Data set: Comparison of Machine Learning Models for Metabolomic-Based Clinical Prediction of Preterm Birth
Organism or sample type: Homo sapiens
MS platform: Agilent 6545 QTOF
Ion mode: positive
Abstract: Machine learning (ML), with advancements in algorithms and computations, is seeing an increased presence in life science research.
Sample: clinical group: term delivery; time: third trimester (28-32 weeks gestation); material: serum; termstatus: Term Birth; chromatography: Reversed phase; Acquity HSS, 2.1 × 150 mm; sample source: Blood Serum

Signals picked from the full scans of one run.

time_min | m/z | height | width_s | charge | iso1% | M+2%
6.99 | 367.134 | 1.1e3 | 3 | - | - | -
7.00 | 265.104 | 3.7e3 | 4 | 1 | 16 | -
7.00 | 337.161 | 2.2e3 | 8 | 1 | 16 | -
7.01 | 324.213 | 2.1e3 | 4 | - | - | -
7.02 | 237.109 | 4.6e3 | 4 | 1 | 12 | -
7.02 | 169.086 | 1.2e3 | 14 | - | - | -
7.03 | 295.114 | 3.4e3 | 4 | 1 | 18 | -
7.03 | 209.152 | 9.5e2 | 9 | - | - | -
7.04 | 186.148 | 3.4e3 | 3 | 1 | 12 | -
7.05 | 173.165 | 2.1e3 | 3 | - | - | -
7.05 | 337.197 | 1.3e3 | 3 | 1 | 35 | -
7.05 | 483.254 | 1.3e3 | 4 | 1 | 28 | -
7.05 | 447.291 | 7.1e3 | 7 | - | - | -
7.05 | 233.114 | 4.3e3 | 4 | - | - | -
7.06 | 535.343 | 2.5e3 | 9 | - | - | -
7.06 | 491.317 | 1.8e3 | 9 | 1 | 23 | -
7.06 | 442.335 | 1.0e3 | 7 | - | - | -
7.06 | 211.132 | 1.0e3 | 6 | - | - | -
7.06 | 325.124 | 9.3e2 | 6 | - | - | -
7.06 | 274.236 | 3.7e3 | 4 | 1 | 16 | -
7.06 | 265.140 | 1.8e3 | 25 | - | - | -
7.06 | 119.085 | 1.5e3 | 4 | - | - | -
7.07 | 448.295 | 1.6e3 | 6 | - | - | -
7.08 | 579.369 | 3.8e3 | 9 | - | - | -
7.08 | 292.152 | 3.5e3 | 4 | - | - | -
7.08 | 189.022 | 1.7e3 | 4 | - | - | -
7.08 | 133.065 | 1.5e3 | 3 | - | - | -
7.08 | 235.027 | 1.1e3 | 4 | - | - | -
7.08 | 421.181 | 1.0e3 | 4 | - | - | -
7.09 | 221.114 | 2.3e3 | 6 | - | - | -
7.09 | 230.048 | 1.9e3 | 4 | - | - | -
7.09 | 291.119 | 9.8e2 | 6 | - | - | -
7.09 | 214.180 | 1.4e3 | 9 | - | - | -
7.09 | 223.130 | 1.3e3 | 5 | - | - | -
7.09 | 123.080 | 1.2e3 | 10 | - | - | -
7.10 | 279.156 | 6.9e3 | 4 | 1 | 13 | -
7.10 | 623.396 | 4.3e3 | 9 | - | - | -
7.10 | 253.104 | 2.8e3 | 4 | 1 | 12 | -
7.10 | 191.163 | 1.8e3 | 3 | - | - | -
7.10 | 244.040 | 1.1e3 | 4 | - | - | -
7.10 | 580.372 | 1.0e3 | 10 | - | - | -
7.10 | 618.440 | 9.4e2 | 10 | 1 | 35 | -
7.10 | 252.158 | 1.1e3 | 4 | - | - | -
7.11 | 315.176 | 4.1e3 | 4 | 1 | 16 | -
7.11 | 668.425 | 1.3e3 | 9 | 1 | 25 | -
7.12 | 291.156 | 1.9e3 | 6 | - | - | -
7.12 | 624.399 | 1.2e3 | 10 | - | - | -
7.12 | 367.720 | 9.9e2 | 9 | - | - | -
7.12 | 667.422 | 4.5e3 | 9 | - | - | -
7.12 | 285.129 | 9.6e2 | 5 | - | - | -
7.13 | 153.127 | 1.1e3 | 4 | - | - | -
7.13 | 662.466 | 1.0e3 | 9 | - | - | -
7.14 | 389.733 | 1.7e3 | 9 | - | - | -
7.14 | 711.448 | 3.0e3 | 9 | 1 | 33 | -
7.14 | 327.176 | 1.2e3 | 4 | - | - | -
7.15 | 263.124 | 6.6e3 | 3 | 1 | 11 | -
7.15 | 386.754 | 1.2e3 | 11 | 2 | 45 | -
7.15 | 389.232 | 4.0e3 | 6 | 1 | 13 | -
7.15 | 367.218 | 2.8e3 | 9 | - | - | -
7.15 | 755.474 | 1.7e3 | 10 | 1 | 33 | -
7.15 | 254.247 | 9.3e2 | 4 | - | - | -
7.16 | 309.130 | 5.6e3 | 3 | 1 | 15 | -
7.16 | 411.244 | 3.8e3 | 9 | 2 | 49 | -
7.16 | 408.767 | 1.8e3 | 9 | - | - | -
7.16 | 145.065 | 1.7e3 | 4 | - | - | -
7.16 | 121.528 | 9.3e2 | 4 | - | - | -
7.16 | 270.205 | 5.1e3 | 3 | 1 | 17 | -
7.16 | 269.136 | 1.5e3 | 5 | - | - | -
7.16 | 341.192 | 1.3e3 | 6 | - | - | -
7.16 | 117.069 | 1.1e3 | 3 | - | - | -
7.16 | 142.041 | 1.0e3 | 4 | - | - | -
7.17 | 292.187 | 5.1e3 | 3 | 1 | 16 | -
7.17 | 209.114 | 2.9e3 | 4 | 1 | 13 | -
7.17 | 453.294 | 1.2e3 | 9 | 2 | 34 | -
7.17 | 433.258 | 3.7e3 | 9 | 2 | 45 | -
7.17 | 205.119 | 1.6e3 | 5 | - | - | -
7.17 | 286.957 | 1.2e3 | 3 | - | - | -
7.17 | 799.500 | 1.0e3 | 9 | 1 | 41 | -
7.17 | 295.070 | 9.9e2 | 4 | - | - | -
7.19 | 313.133 | 6.4e3 | 4 | 1 | 14 | 5
7.19 | 381.187 | 3.9e3 | 3 | 1 | 18 | -
7.19 | 171.101 | 2.6e3 | 3 | - | - | -
7.19 | 328.095 | 1.5e3 | 4 | - | - | -
7.19 | 221.153 | 1.3e3 | 4 | - | - | -
7.19 | 284.960 | 9.8e2 | 4 | - | - | -
7.19 | 381.118 | 9.4e2 | 4 | - | - | -
7.19 | 294.158 | 4.9e3 | 3 | 2 | 31 | -
7.19 | 320.182 | 4.5e3 | 3 | 1 | 15 | -
7.19 | 227.059 | 3.6e3 | 4 | 1 | 10 | -
7.19 | 239.163 | 2.9e3 | 4 | 1 | 17 | -
7.19 | 292.210 | 2.8e3 | 3 | 1 | 15 | -
7.19 | 587.308 | 2.7e3 | 3 | 1 | 27 | -
7.19 | 359.136 | 2.6e3 | 4 | 1 | 20 | -
7.19 | 125.096 | 2.3e3 | 3 | - | - | -
7.19 | 452.793 | 1.9e3 | 10 | - | - | -
7.19 | 329.103 | 1.6e3 | 4 | - | - | -
7.19 | 185.569 | 1.2e3 | 4 | - | - | -
7.19 | 382.143 | 1.2e3 | 4 | - | - | -
7.20 | 301.197 | 5.1e3 | 9 | 1 | 13 | -
7.20 | 455.271 | 3.4e3 | 9 | - | - | -
7.20 | 158.153 | 2.6e3 | 4 | - | - | -
7.20 | 477.284 | 3.0e3 | 9 | 2 | 47 | -
7.20 | 430.780 | 2.0e3 | 9 | - | - | -
7.20 | 321.166 | 1.3e3 | 9 | - | - | -
7.20 | 330.262 | 9.6e2 | 4 | - | - | -
7.21 | 474.806 | 1.9e3 | 10 | 2 | 43 | -
7.22 | 373.218 | 2.1e3 | 6 | - | - | -
7.22 | 455.772 | 1.4e3 | 10 | - | - | -
7.22 | 499.296 | 2.3e3 | 9 | 2 | 48 | -
7.22 | 521.310 | 1.7e3 | 9 | 2 | 55 | -
7.22 | 535.286 | 1.6e3 | 8 | 1 | 32 | -
7.22 | 518.832 | 1.2e3 | 10 | - | - | -
7.23 | 496.819 | 1.4e3 | 10 | 2 | 61 | -
7.23 | 543.323 | 1.3e3 | 11 | - | - | -
7.23 | 277.104 | 9.5e2 | 5 | - | - | -
7.24 | 181.085 | 2.1e3 | 4 | - | - | -
7.24 | 421.181 | 1.0e3 | 5 | 1 | 37 | -
7.24 | 223.096 | 2.5e3 | 4 | - | - | -
7.24 | 626.351 | 1.7e3 | 5 | 1 | 36 | -
7.25 | 313.160 | 1.6e3 | 4 | 1 | 24 | -
7.25 | 250.177 | 1.1e3 | 4 | - | - | -
7.25 | 309.166 | 4.5e3 | 4 | 1 | 16 | -
7.25 | 266.145 | 4.3e3 | 4 | 2 | 29 | -
7.25 | 391.207 | 2.2e3 | 5 | 1 | 25 | -
7.26 | 131.001 | 6.5e3 | 5 | - | - | -
7.26 | 339.176 | 3.3e3 | 5 | 1 | 19 | -
7.26 | 246.118 | 1.4e3 | 3 | 2 | 29 | -
7.26 | 217.120 | 1.3e3 | 5 | - | - | -
7.26 | 386.252 | 1.3e3 | 3 | - | - | -
7.26 | 195.137 | 1.3e3 | 11 | - | - | -
7.26 | 267.155 | 9.7e2 | 13 | - | - | -
7.26 | 241.140 | 6.6e3 | 4 | 1 | 11 | -
7.26 | 313.096 | 2.1e3 | 5 | 1 | 20 | -
7.26 | 648.333 | 1.5e3 | 5 | 1 | 38 | -
7.26 | 109.101 | 1.5e3 | 5 | - | - | -
7.26 | 230.143 | 1.4e3 | 3 | 2 | 31 | -
7.27 | 127.112 | 5.8e3 | 5 | 1 | 9 | -
7.27 | 172.027 | 3.5e3 | 4 | 1 | 10 | -
7.27 | 320.100 | 3.2e3 | 4 | 1 | 14 | -
7.27 | 521.261 | 3.2e3 | 3 | 1 | 22 | -
7.27 | 150.071 | 1.9e3 | 5 | 2 | 22 | -
7.27 | 490.220 | 1.7e3 | 3 | 1 | 29 | -
7.27 | 157.083 | 1.5e3 | 11 | - | - | -
7.27 | 371.097 | 1.3e3 | 4 | - | - | -
7.27 | 540.845 | 9.5e2 | 9 | 2 | 73 | -
7.27 | 345.223 | 6.3e3 | 10 | - | - | -
7.27 | 188.000 | 3.2e3 | 4 | - | - | -
7.27 | 255.114 | 2.2e3 | 4 | - | - | -
7.27 | 170.083 | 1.6e3 | 5 | - | - | -
7.27 | 190.001 | 1.1e3 | 4 | - | - | -
7.27 | 327.140 | 1.0e3 | 7 | - | - | -
7.28 | 57.069 | 2.1e3 | 5 | - | - | -
7.28 | 208.169 | 1.9e3 | 4 | - | - | -
7.29 | 249.109 | 2.4e3 | 5 | - | - | -
7.29 | 410.288 | 2.0e3 | 3 | 1 | 24 | -
7.30 | 499.249 | 5.0e3 | 3 | 1 | 18 | -
7.30 | 418.234 | 1.0e3 | 9 | - | - | -
7.30 | 462.261 | 9.8e2 | 10 | - | - | -
7.30 | 325.161 | 9.6e2 | 9 | - | - | -
7.31 | 389.249 | 7.0e3 | 10 | - | - | -
7.31 | 265.176 | 5.5e3 | 7 | - | - | -
7.31 | 295.070 | 1.3e3 | 3 | - | - | -
7.32 | 428.320 | 1.5e3 | 10 | - | - | -
7.32 | 434.278 | 9.3e2 | 12 | - | - | -
7.32 | 247.129 | 3.1e3 | 4 | 1 | 12 | -
7.32 | 91.504 | 1.3e3 | 74 | - | - | -
7.32 | 384.294 | 1.3e3 | 11 | - | - | -
7.32 | 440.247 | 9.4e2 | 10 | 2 | 67 | -
7.33 | 219.098 | 1.1e3 | 7 | - | - | -
7.33 | 433.274 | 4.4e3 | 11 | - | - | -
7.33 | 477.300 | 2.5e3 | 11 | - | - | -
7.34 | 128.951 | 2.1e3 | 94 | - | - | -
7.34 | 296.255 | 2.0e3 | 3 | - | - | -
7.35 | 69.994 | 2.0e3 | 79 | - | - | -
7.35 | 346.224 | 1.6e3 | 9 | - | - | -
7.35 | 185.153 | 1.4e3 | 4 | - | - | -
7.36 | 329.194 | 2.6e3 | 4 | 1 | 19 | -
7.36 | 193.120 | 1.8e3 | 6 | - | - | -
7.36 | 105.033 | 1.8e3 | 4 | - | - | -
7.36 | 167.142 | 1.3e3 | 5 | - | - | -
7.36 | 255.156 | 1.2e3 | 4 | - | - | -
7.36 | 472.346 | 1.1e3 | 11 | 1 | 28 | -
7.36 | 337.198 | 1.9e3 | 5 | - | - | -
7.36 | 411.177 | 1.8e3 | 4 | 1 | 22 | -
7.36 | 159.554 | 1.4e3 | 4 | - | - | -
7.37 | 355.210 | 5.2e3 | 4 | 1 | 17 | -
7.37 | 206.088 | 1.8e3 | 3 | 2 | 28 | -
7.37 | 237.146 | 1.1e3 | 4 | - | - | -
7.37 | 323.079 | 1.0e3 | 4 | - | - | -
7.37 | 391.208 | 4.2e3 | 3 | 1 | 16 | -
7.37 | 199.180 | 2.0e3 | 3 | - | - | -
7.37 | 221.161 | 1.3e3 | 4 | - | - | -
7.37 | 159.101 | 1.2e3 | 4 | - | - | -
7.37 | 259.129 | 1.1e3 | 4 | - | - | -
7.37 | 275.123 | 1.1e3 | 5 | - | - | -
7.38 | 301.284 | 4.5e3 | 3 | 1 | 16 | -
7.38 | 311.182 | 3.1e3 | 4 | 1 | 16 | -
7.38 | 216.097 | 2.4e3 | 3 | 1 | 18 | -
7.38 | 355.143 | 2.2e3 | 2 | 1 | 22 | -
7.38 | 169.054 | 2.1e3 | 3 | - | - | -
7.38 | 271.049 | 2.0e3 | 3 | - | - | -
7.38 | 210.079 | 2.0e3 | 3 | - | - | -
7.38 | 243.054 | 1.7e3 | 3 | - | - | -
7.38 | 463.189 | 1.7e3 | 3 | 1 | 22 | -
7.38 | 226.052 | 1.2e3 | 3 | - | - | -
7.38 | 90.976 | 1.1e3 | 8 | - | - | -
7.38 | 90.507 | 3.4e3 | 73 | - | - | -
7.38 | 230.247 | 2.8e3 | 3 | 1 | 18 | -
7.40 | 205.143 | 2.7e3 | 3 | - | - | -
7.40 | 156.138 | 1.7e3 | 4 | - | - | -
7.40 | 87.044 | 1.6e3 | 3 | - | - | -
7.40 | 318.299 | 9.8e2 | 3 | - | - | -
7.40 | 222.169 | 9.5e2 | 3 | - | - | -
7.40 | 288.289 | 1.7e3 | 5 | 1 | 24 | -
7.40 | 256.190 | 1.4e3 | 2 | - | - | -
7.40 | 402.169 | 1.2e3 | 2 | 1 | 41 | -
7.40 | 387.204 | 1.1e3 | 3 | - | - | -
7.40 | 158.153 | 1.1e3 | 3 | - | - | -
7.41 | 309.128 | 6.4e3 | 7 | 1 | 12 | -
7.41 | 278.172 | 4.8e3 | 3 | - | - | -
7.41 | 263.123 | 4.0e3 | 8 | - | - | -
7.41 | 233.113 | 2.0e3 | 5 | - | - | -
7.41 | 306.167 | 1.4e3 | 4 | - | - | -
7.41 | 129.057 | 1.3e3 | 9 | - | - | -
7.41 | 315.163 | 1.3e3 | 3 | - | - | -
7.41 | 605.355 | 1.1e3 | 2 | 1 | 33 | -
7.41 | 563.244 | 1.0e3 | 5 | 1 | 31 | -
7.41 | 361.197 | 1.0e3 | 18 | - | - | -
7.41 | 323.266 | 9.9e2 | 6 | - | - | -
7.42 | 367.172 | 4.2e3 | 4 | 1 | 18 | -
7.42 | 57.069 | 3.3e3 | 8 | - | - | -
7.42 | 374.165 | 1.2e3 | 5 | 2 | 30 | -
7.42 | 307.102 | 9.5e2 | 5 | - | - | -
7.43 | 188.000 | 5.8e3 | 7 | 1 | 8 | 49
7.43 | 290.268 | 5.0e3 | 4 | 1 | 18 | -
7.43 | 183.069 | 2.9e3 | 5 | - | - | -
7.43 | 109.101 | 2.1e3 | 8 | - | - | -
7.43 | 357.192 | 1.2e3 | 4 | 2 | 42 | -
7.43 | 275.116 | 6.9e3 | 4 | 1 | 11 | -
7.43 | 247.119 | 6.1e3 | 4 | 2 | 29 | -
7.43 | 230.143 | 4.0e3 | 5 | - | - | -
7.43 | 248.117 | 2.8e3 | 4 | 2 | 25 | -
7.43 | 365.124 | 2.7e3 | 4 | 1 | 17 | 33
7.43 | 388.087 | 2.0e3 | 5 | - | - | -
7.43 | 482.738 | 1.5e3 | 4 | 2 | 61 | -
7.43 | 321.083 | 1.3e3 | 5 | - | - | -
7.43 | 589.249 | 1.1e3 | 4 | - | - | -
7.43 | 245.620 | 1.1e3 | 4 | - | - | -
7.43 | 145.122 | 1.0e3 | 4 | - | - | -
7.43 | 511.232 | 1.0e3 | 5 | - | - | -
7.44 | 459.291 | 6.8e3 | 4 | 1 | 20 | -
7.44 | 371.098 | 6.3e3 | 5 | - | - | -
7.44 | 481.274 | 5.5e3 | 4 | 1 | 21 | -
7.44 | 349.204 | 5.1e3 | 4 | 2 | 30 | -
7.44 | 240.129 | 3.9e3 | 5 | 2 | 23 | -
7.44 | 355.195 | 3.1e3 | 3 | 2 | 37 | -
7.44 | 107.967 | 2.6e3 | 4 | - | - | -
7.44 | 475.256 | 2.5e3 | 5 | 1 | 27 | -
7.44 | 140.068 | 2.4e3 | 48 | - | - | -
7.44 | 512.203 | 2.4e3 | 4 | 1 | 21 | -
7.44 | 356.194 | 2.2e3 | 4 | 2 | 37 | -
7.44 | 226.950 | 1.7e3 | 8 | - | - | -
7.44 | 366.181 | 1.7e3 | 4 | 2 | 39 | -
7.44 | 369.188 | 1.7e3 | 7 | 2 | 23 | -
7.44 | 373.663 | 1.4e3 | 5 | 1 | 26 | -
7.44 | 456.283 | 1.4e3 | 4 | 2 | 48 | -
7.44 | 488.225 | 1.2e3 | 4 | 1 | 33 | -
7.44 | 393.079 | 1.0e3 | 6 | - | - | -
7.44 | 439.084 | 9.8e2 | 6 | - | - | -
7.45 | 339.219 | 5.5e3 | 4 | 2 | 45 | -
7.45 | 325.093 | 2.5e3 | 5 | 1 | 14 | -
7.45 | 243.941 | 1.9e3 | 3 | - | - | -
7.45 | 223.049 | 1.4e3 | 4 | - | - | -
7.45 | 350.218 | 1.3e3 | 4 | 2 | 38 | -
7.45 | 191.996 | 1.2e3 | 6 | - | - | -
7.45 | 276.156 | 3.4e3 | 3 | - | - | -
7.45 | 319.083 | 2.8e3 | 5 | - | - | -
7.45 | 349.157 | 2.3e3 | 7 | 1 | 19 | -
7.45 | 288.921 | 1.2e3 | 7 | - | - | -
7.45 | 401.219 | 9.4e2 | 6 | - | - | -
7.46 | 257.106 | 2.0e3 | 5 | 1 | 15 | -
7.46 | 364.117 | 1.2e3 | 6 | - | - | -
7.46 | 230.645 | 1.2e3 | 5 | - | - | -
7.46 | 376.183 | 1.2e3 | 4 | - | - | -
7.46 | 112.990 | 1.0e3 | 9 | - | - | -
7.47 | 245.114 | 3.6e3 | 5 | - | - | -
7.47 | 313.096 | 1.3e3 | 9 | - | - | -
7.47 | 409.182 | 1.1e3 | 6 | - | - | -
7.48 | 318.075 | 2.1e3 | 9 | - | - | -
7.48 | 185.153 | 1.8e3 | 4 | - | - | -
7.48 | 150.071 | 4.4e3 | 9 | 2 | 13 | -
7.48 | 172.028 | 3.8e3 | 9 | - | - | -
7.48 | 170.083 | 2.5e3 | 9 | - | - | -
7.48 | 280.187 | 2.4e3 | 3 | - | - | -
7.48 | 292.189 | 2.0e3 | 4 | - | - | -
7.48 | 392.728 | 1.8e3 | 4 | 2 | 55 | -
7.48 | 155.106 | 1.2e3 | 4 | - | - | -
7.48 | 289.139 | 1.2e3 | 4 | - | - | -
7.48 | 400.169 | 9.5e2 | 3 | - | - | -
7.49 | 313.197 | 2.8e3 | 6 | 1 | 19 | -
7.49 | 310.200 | 2.3e3 | 4 | 1 | 22 | -
7.49 | 315.177 | 1.5e3 | 7 | - | - | -
7.49 | 355.171 | 1.0e3 | 4 | - | - | -
7.49 | 211.168 | 1.3e3 | 4 | - | - | -
7.50 | 175.080 | 1.1e3 | 9 | - | - | -
7.51 | 259.128 | 2.7e3 | 4 | 1 | 18 | -
7.51 | 293.135 | 1.7e3 | 7 | 1 | 25 | -
7.51 | 261.145 | 1.1e3 | 12 | - | - | -
7.51 | 288.252 | 1.0e3 | 4 | - | - | -
7.51 | 293.171 | 3.5e3 | 8 | - | - | -
7.51 | 359.202 | 1.8e3 | 5 | - | - | -
7.51 | 235.130 | 1.4e3 | 14 | - | - | -
7.52 | 263.161 | 5.9e3 | 4 | 1 | 14 | -
7.52 | 295.187 | 1.5e3 | 6 | 1 | 23 | -
7.52 | 151.148 | 1.1e3 | 5 | - | - | -
7.53 | 272.258 | 1.6e3 | 4 | 1 | 20 | -
7.53 | 311.146 | 1.2e3 | 8 | - | - | -
7.53 | 163.112 | 1.1e3 | 4 | - | - | -
7.53 | 211.131 | 2.8e3 | 4 | 1 | 18 | -
7.53 | 277.140 | 2.1e3 | 6 | 1 | 17 | -
7.53 | 403.229 | 1.4e3 | 7 | 1 | 31 | -
7.53 | 192.174 | 1.2e3 | 4 | - | - | -
7.54 | 233.105 | 3.8e3 | 4 | 1 | 15 | -
7.54 | 410.288 | 1.2e3 | 3 | 1 | 27 | -
7.54 | 332.205 | 1.1e3 | 4 | - | - | -
7.55 | 437.787 | 1.9e3 | 10 | 1 | 20 | -
7.55 | 462.780 | 1.7e3 | 10 | - | - | -
7.55 | 525.840 | 1.6e3 | 10 | - | - | -
7.55 | 506.806 | 1.4e3 | 9 | 2 | 40 | -
7.56 | 302.213 | 1.9e3 | 3 | 1 | 25 | -
7.56 | 184.169 | 6.1e3 | 3 | 1 | 13 | -
7.56 | 402.247 | 2.4e3 | 3 | - | - | -
7.56 | 550.331 | 2.2e3 | 9 | 2 | 50 | -
7.56 | 572.344 | 1.5e3 | 9 | 2 | 58 | -
7.56 | 232.601 | 9.3e2 | 4 | - | - | -
7.57 | 440.265 | 4.1e3 | 9 | 2 | 41 | -
7.57 | 367.210 | 3.1e3 | 4 | 1 | 20 | -
7.57 | 481.814 | 2.1e3 | 9 | 2 | 56 | -
7.57 | 547.853 | 1.4e3 | 10 | 2 | 53 | -
7.57 | 396.741 | 1.3e3 | 9 | - | - | -
7.57 | 569.866 | 1.1e3 | 9 | 2 | 56 | -
7.57 | 526.341 | 1.0e3 | 8 | - | - | -
7.57 | 438.289 | 9.5e2 | 9 | 2 | 41 | -
7.57 | 393.187 | 4.8e3 | 3 | 1 | 18 | -
7.57 | 462.278 | 3.9e3 | 9 | 1 | 16 | -
7.57 | 506.304 | 2.8e3 | 9 | 1 | 20 | -
7.57 | 528.318 | 2.5e3 | 9 | 2 | 55 | -
7.57 | 503.827 | 1.9e3 | 10 | 2 | 50 | -
7.57 | 769.490 | 1.3e3 | 10 | 1 | 49 | -
7.57 | 149.023 | 1.3e3 | 4 | - | - | -
7.57 | 593.385 | 1.2e3 | 10 | - | - | -
7.57 | 212.088 | 1.1e3 | 4 | - | - | -
7.57 | 393.761 | 9.9e2 | 10 | - | - | -
7.57 | 429.275 | 9.5e2 | 8 | - | - | -
7.58 | 459.801 | 2.4e3 | 10 | 1 | 15 | -
7.58 | 415.775 | 1.9e3 | 9 | 2 | 43 | -
7.58 | 594.357 | 1.2e3 | 10 | 2 | 56 | -
7.58 | 451.228 | 1.0e3 | 4 | - | - | -
7.58 | 219.135 | 1.0e3 | 13 | - | - | -
7.58 | 374.226 | 1.8e3 | 10 | 2 | 37 | -
7.59 | 418.253 | 3.8e3 | 9 | 2 | 40 | -
7.59 | 484.292 | 3.3e3 | 10 | 2 | 52 | -
7.59 | 68.993 | 2.8e3 | 108 | - | - | -
7.59 | 259.093 | 2.6e3 | 4 | 1 | 13 | -
7.59 | 681.437 | 2.4e3 | 9 | - | - | -
7.59 | 637.411 | 2.1e3 | 9 | 1 | 32 | -
7.59 | 396.239 | 3.1e3 | 10 | - | - | -
7.59 | 725.464 | 2.1e3 | 10 | - | - | -
7.59 | 309.143 | 9.7e2 | 5 | - | - | -
7.60 | 122.964 | 1.1e3 | 115 | - | - | -
7.60 | 91.054 | 1.0e3 | 4 | - | - | -
7.61 | 239.125 | 1.6e3 | 6 | - | - | -
7.61 | 288.289 | 2.4e3 | 4 | 1 | 21 | -
7.61 | 304.283 | 1.3e3 | 5 | - | - | -
7.61 | 405.249 | 9.9e2 | 3 | - | - | -
7.62 | 423.195 | 1.6e3 | 8 | - | - | -
7.63 | 289.176 | 1.1e3 | 4 | - | - | -
7.63 | 549.358 | 9.8e2 | 9 | - | - | -
7.63 | 185.154 | 1.4e3 | 4 | - | - | -
7.64 | 244.262 | 2.5e3 | 4 | 1 | 16 | -
7.64 | 281.135 | 2.0e3 | 7 | - | - | -
7.64 | 367.171 | 1.3e3 | 4 | - | - | -
7.65 | 335.182 | 2.3e3 | 5 | 1 | 21 | -
7.65 | 247.177 | 9.8e2 | 4 | - | - | -
7.66 | 172.169 | 1.3e3 | 4 | - | - | -
7.66 | 505.333 | 3.4e3 | 7 | 1 | 26 | -
7.66 | 409.218 | 2.2e3 | 4 | 1 | 21 | -
7.66 | 133.557 | 1.5e3 | 4 | - | - | -
7.66 | 231.096 | 1.1e3 | 4 | - | - | -
7.67 | 286.143 | 3.0e3 | 4 | 1 | 23 | -
7.67 | 249.109 | 1.3e3 | 4 | - | - | -
7.67 | 447.255 | 1.1e3 | 18 | 2 | 39 | -
7.67 | 101.950 | 1.2e3 | 51 | - | - | -
7.67 | 491.281 | 9.9e2 | 13 | - | - | -
7.68 | 277.140 | 2.7e3 | 5 | 1 | 17 | -
7.68 | 132.003 | 3.0e3 | 85 | - | - | -
7.68 | 98.096 | 2.9e3 | 4 | - | - | -
7.69 | 285.168 | 4.7e3 | 4 | 1 | 14 | -
7.69 | 267.157 | 2.0e3 | 5 | 1 | 21 | -
7.69 | 182.575 | 1.3e3 | 3 | - | - | -
